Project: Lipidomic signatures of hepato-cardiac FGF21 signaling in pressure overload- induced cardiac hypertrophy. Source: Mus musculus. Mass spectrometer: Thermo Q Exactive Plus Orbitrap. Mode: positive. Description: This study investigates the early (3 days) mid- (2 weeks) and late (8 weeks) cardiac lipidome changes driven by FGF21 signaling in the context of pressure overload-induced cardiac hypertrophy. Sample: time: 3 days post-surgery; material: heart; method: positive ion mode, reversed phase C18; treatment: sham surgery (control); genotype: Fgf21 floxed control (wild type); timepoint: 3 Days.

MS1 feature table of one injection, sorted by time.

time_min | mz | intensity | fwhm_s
13.02 | 880.6124 | 8.7e4 | 10
13.02 | 613.4278 | 7.8e4 | 7
13.02 | 782.6505 | 7.0e4 | 6
13.04 | 822.6010 | 1.5e5 | 13
13.04 | 853.6759 | 1.5e5 | 9
13.05 | 772.5861 | 1.4e6 | 11
13.05 | 831.6943 | 1.2e6 | 10
13.05 | 813.6839 | 8.1e5 | 12
13.05 | 354.2844 | 3.0e5 | 259
13.05 | 794.5673 | 2.5e5 | 9
13.05 | 876.6474 | 1.9e5 | 16
13.05 | 460.2687 | 1.6e5 | 124
13.05 | 835.6658 | 9.1e4 | 4
13.05 | 297.2419 | 7.7e4 | 115
13.07 | 805.6789 | 6.2e5 | 8
13.07 | 590.4258 | 8.8e4 | 20
13.07 | 288.1800 | 7.7e4 | 208
13.07 | 506.3323 | 6.8e4 | 79
13.09 | 515.4238 | 1.1e5 | 24
13.09 | 422.3834 | 7.7e4 | 27
13.09 | 502.3368 | 7.2e4 | 34
13.13 | 806.5693 | 1.1e6 | 38
13.13 | 662.5717 | 7.5e5 | 7
13.13 | 599.5031 | 5.7e5 | 12
13.13 | 610.6242 | 3.2e5 | 18
13.13 | 1204.7760 | 3.1e5 | 12
13.13 | 792.5531 | 2.9e5 | 44
13.13 | 1187.7495 | 2.9e5 | 13
13.13 | 623.6195 | 2.7e5 | 18
13.13 | 756.5907 | 2.2e5 | 9
13.13 | 424.3627 | 2.1e5 | 118
13.13 | 1209.7313 | 2.0e5 | 6
13.13 | 452.3939 | 1.4e5 | 32
13.13 | 614.4835 | 1.3e5 | 31
13.13 | 1169.7399 | 1.2e5 | 9
13.13 | 556.4419 | 1.1e5 | 108
13.13 | 600.4680 | 1.0e5 | 16
13.13 | 284.3306 | 1.0e5 | 116
13.13 | 562.4028 | 1.0e5 | 21
13.13 | 372.3464 | 7.9e4 | 29
13.13 | 466.4097 | 7.3e4 | 21
13.13 | 352.3050 | 7.2e4 | 23
13.13 | 644.4945 | 6.8e4 | 11
13.14 | 565.5663 | 1.6e6 | 16
13.14 | 776.6165 | 1.2e6 | 12
13.14 | 746.6059 | 1.1e6 | 12
13.14 | 742.5744 | 2.9e5 | 9
13.14 | 482.4045 | 2.5e5 | 25
13.14 | 798.6010 | 2.5e5 | 11
13.14 | 526.4310 | 2.3e5 | 28
13.14 | 570.4572 | 2.1e5 | 20
13.14 | 852.5873 | 1.7e5 | 7
13.14 | 512.4153 | 1.6e5 | 22
13.14 | 613.6786 | 1.4e5 | 15
13.14 | 540.4468 | 1.3e5 | 39
13.14 | 380.3365 | 8.5e4 | 75
13.14 | 748.5429 | 8.1e4 | 25
13.17 | 666.6869 | 1.2e6 | 14
13.17 | 759.6377 | 9.7e5 | 22
13.17 | 762.6014 | 9.2e5 | 18
13.17 | 785.6529 | 5.5e5 | 16
13.17 | 825.6831 | 5.2e5 | 7
13.17 | 864.6467 | 4.9e5 | 9
13.17 | 734.5696 | 4.0e5 | 30
13.17 | 758.5697 | 3.7e5 | 33
13.17 | 874.6483 | 3.6e5 | 7
13.17 | 811.6677 | 2.3e5 | 16
13.17 | 846.6688 | 2.2e5 | 11
13.17 | 720.5905 | 1.9e5 | 28
13.17 | 744.5903 | 1.8e5 | 31
13.17 | 330.3363 | 1.3e5 | 81
13.17 | 794.6049 | 1.1e5 | 19
13.17 | 791.5774 | 1.0e5 | 24
13.17 | 584.4728 | 1.0e5 | 37
13.17 | 597.6007 | 8.7e4 | 10
13.17 | 439.3818 | 7.1e4 | 12
13.21 | 826.5711 | 1.4e6 | 11
13.21 | 891.6939 | 8.9e5 | 8
13.21 | 810.5998 | 8.6e5 | 22
13.21 | 626.5350 | 8.5e5 | 9
13.21 | 786.6011 | 7.9e5 | 22
13.21 | 840.6471 | 7.8e5 | 18
13.21 | 807.5727 | 7.0e5 | 31
13.21 | 905.7098 | 4.8e5 | 8
13.21 | 822.6356 | 4.1e5 | 10
13.21 | 782.5697 | 3.4e5 | 29
13.21 | 860.6845 | 2.8e5 | 7
13.21 | 818.6409 | 2.1e5 | 9
13.21 | 792.5899 | 1.5e5 | 36
13.21 | 394.3521 | 1.2e5 | 110
13.21 | 282.2786 | 1.0e5 | 27
13.21 | 807.6819 | 1.0e5 | 20
13.21 | 402.3572 | 7.1e4 | 24
13.24 | 167.1541 | 1.3e6 | 393
13.24 | 612.5926 | 6.0e5 | 8
13.24 | 821.6497 | 3.1e5 | 10
13.24 | 568.5660 | 3.1e5 | 8
13.24 | 153.1384 | 2.0e5 | 358
13.24 | 430.3885 | 1.7e5 | 39
13.24 | 496.4202 | 1.6e5 | 22
13.24 | 824.6138 | 1.6e5 | 23
13.24 | 270.3150 | 1.4e5 | 122
13.24 | 358.3674 | 1.3e5 | 83
13.24 | 436.3416 | 1.0e5 | 31
13.24 | 408.3677 | 9.7e4 | 28
13.24 | 464.3213 | 7.5e4 | 25
13.24 | 474.3058 | 7.3e4 | 46
13.28 | 368.4244 | 8.0e5 | 109
13.28 | 341.3044 | 5.9e5 | 8
13.28 | 866.6628 | 4.5e5 | 17
13.28 | 722.6300 | 3.8e5 | 10
13.28 | 770.6038 | 3.2e5 | 8
13.28 | 478.3886 | 2.7e5 | 22
13.28 | 450.3571 | 1.6e5 | 21
13.28 | 658.5100 | 1.4e5 | 22
13.28 | 501.4079 | 1.3e5 | 23
13.28 | 852.6469 | 1.0e5 | 32
13.28 | 459.4746 | 9.6e4 | 20
13.28 | 458.3107 | 9.4e4 | 24
13.28 | 487.3922 | 8.8e4 | 22
13.28 | 404.3002 | 7.8e4 | 90
13.28 | 400.3779 | 7.1e4 | 22
13.31 | 828.5862 | 5.8e5 | 8
13.31 | 486.5027 | 4.1e5 | 33
13.31 | 796.6210 | 2.0e5 | 12
13.31 | 396.4557 | 1.1e5 | 30
13.31 | 416.3730 | 9.6e4 | 104
13.31 | 836.5430 | 8.9e4 | 35
13.31 | 460.2901 | 8.3e4 | 92
13.35 | 694.5982 | 1.8e6 | 10
13.35 | 720.6142 | 1.3e6 | 6
13.35 | 760.5856 | 9.7e5 | 27
13.35 | 706.5980 | 8.1e5 | 6
13.35 | 736.6451 | 7.5e5 | 10
13.35 | 828.6468 | 6.0e5 | 21
13.35 | 762.6607 | 5.0e5 | 6
13.35 | 391.2834 | 4.3e5 | 30
13.35 | 802.6758 | 4.0e5 | 6
13.35 | 338.3409 | 3.5e5 | 34
13.35 | 283.1747 | 1.4e5 | 325
13.35 | 492.4041 | 1.4e5 | 26
13.35 | 195.1378 | 9.5e4 | 170
13.35 | 355.2834 | 7.5e4 | 12
13.38 | 850.6678 | 2.0e6 | 8
13.38 | 916.6781 | 1.8e6 | 6
13.38 | 184.0729 | 9.9e5 | 8
13.38 | 718.6106 | 8.8e5 | 12
13.38 | 876.6827 | 5.3e5 | 12
13.38 | 802.5727 | 5.1e5 | 10
13.38 | 371.3148 | 4.1e5 | 27
13.38 | 778.5900 | 3.6e5 | 58
13.38 | 798.6372 | 3.1e5 | 8
13.38 | 425.4902 | 2.4e5 | 37
13.38 | 790.5743 | 2.0e5 | 29
13.38 | 830.5687 | 1.8e5 | 34
13.38 | 503.3193 | 1.1e5 | 37
13.38 | 458.4198 | 1.1e5 | 22
13.38 | 728.6035 | 9.9e4 | 30
13.38 | 272.2578 | 8.3e4 | 32
13.42 | 758.2218 | 1.9e6 | 6
13.42 | 890.6624 | 1.2e6 | 6
13.42 | 871.7369 | 5.6e5 | 6
13.42 | 744.6267 | 2.5e5 | 8
13.42 | 668.6186 | 9.2e4 | 52
13.45 | 732.5904 | 1.7e6 | 8
13.45 | 680.5829 | 1.1e6 | 17
13.45 | 819.6929 | 6.4e5 | 6
13.45 | 313.2729 | 4.3e5 | 11
13.45 | 825.6228 | 3.3e5 | 8
13.45 | 542.5656 | 2.2e5 | 36
13.45 | 227.1275 | 8.6e4 | 169
13.49 | 341.3042 | 1.5e6 | 6
13.49 | 874.6996 | 6.8e5 | 8
13.49 | 514.5341 | 6.2e5 | 32
13.49 | 339.2886 | 6.1e5 | 8
13.49 | 604.6021 | 2.4e5 | 13
13.49 | 601.5186 | 1.7e5 | 17
13.49 | 812.6154 | 1.7e5 | 15
13.49 | 696.6498 | 1.1e5 | 22
13.49 | 630.6179 | 1.0e5 | 13
13.49 | 617.4666 | 7.6e4 | 21
13.49 | 167.1064 | 6.7e4 | 13
13.52 | 808.6220 | 1.2e6 | 6
13.52 | 424.4869 | 8.3e5 | 36
13.52 | 838.6288 | 4.5e5 | 10
13.52 | 839.6983 | 4.1e5 | 8
13.52 | 603.5347 | 3.7e5 | 8
13.52 | 818.6065 | 2.0e5 | 6
13.52 | 1189.7651 | 1.4e5 | 10
13.52 | 589.5667 | 1.3e5 | 47
13.52 | 512.5034 | 1.1e5 | 55
13.52 | 1206.7902 | 1.0e5 | 10
13.52 | 610.5769 | 7.4e4 | 20
13.56 | 848.6153 | 4.9e5 | 8
13.56 | 892.6754 | 3.9e5 | 17
13.56 | 846.6204 | 1.2e5 | 11
13.56 | 428.3001 | 6.7e4 | 41
13.59 | 748.5858 | 1.8e6 | 6
13.59 | 643.5270 | 9.1e5 | 8
13.59 | 337.2729 | 4.2e5 | 6
